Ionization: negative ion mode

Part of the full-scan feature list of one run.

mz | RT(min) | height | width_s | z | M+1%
95.984 | 16.04 | 1.8e7 | 24 | - | -
336.816 | 16.04 | 1.8e7 | 18 | 1 | 4
292.826 | 16.04 | 1.2e7 | 18 | 1 | 3
436.772 | 16.04 | 9.5e6 | 18 | 1 | 5
298.860 | 16.04 | 9.2e6 | 20 | 1 | 3
260.905 | 16.04 | 6.7e6 | 24 | 1 | 4
216.914 | 16.04 | 6.4e6 | 20 | 1 | 3
398.816 | 16.04 | 5.8e6 | 18 | 1 | 5
154.914 | 16.04 | 4.6e6 | 23 | - | -
254.871 | 16.04 | 3.6e6 | 20 | - | -
536.727 | 16.04 | 3.4e6 | 18 | 1 | 11
474.727 | 16.04 | 3.0e6 | 16 | 1 | 6
141.972 | 16.04 | 3.0e6 | 27 | - | -
512.683 | 16.04 | 2.6e6 | 14 | 1 | 6
430.737 | 16.04 | 2.4e6 | 18 | 1 | 5
498.772 | 16.04 | 2.2e6 | 18 | 1 | 7
139.974 | 16.07 | 3.8e7 | 27 | - | -
119.000 | 16.11 | 2.0e6 | 24 | - | -
89.023 | 16.64 | 6.0e6 | 6 | - | -
89.023 | 16.82 | 6.6e6 | 23 | - | -
94.979 | 17.03 | 2.1e6 | 27 | - | -
166.053 | 17.10 | 1.9e6 | 26 | - | -
89.023 | 17.46 | 6.3e6 | 30 | - | -
166.053 | 17.77 | 1.8e6 | 35 | - | -
89.023 | 17.81 | 4.5e6 | 12 | - | -
94.979 | 17.87 | 2.2e6 | 23 | - | -
94.979 | 18.16 | 2.0e6 | 11 | - | -
166.053 | 18.26 | 1.8e6 | 21 | - | -
89.023 | 18.37 | 5.4e6 | 15 | - | -
94.979 | 18.37 | 2.1e6 | 19 | - | -
166.053 | 18.58 | 1.9e6 | 24 | - | -
94.979 | 18.80 | 2.2e6 | 30 | - | -
166.053 | 18.80 | 1.9e6 | 13 | - | -
89.023 | 18.87 | 4.8e6 | 17 | - | -
166.053 | 19.07 | 2.0e6 | 57 | - | -
89.023 | 19.92 | 4.9e6 | 21 | - | -
94.979 | 19.92 | 2.0e6 | 40 | - | -
166.053 | 19.92 | 2.0e6 | 13 | - | -
166.053 | 20.16 | 1.9e6 | 12 | - | -
166.053 | 20.51 | 2.0e6 | 32 | - | -
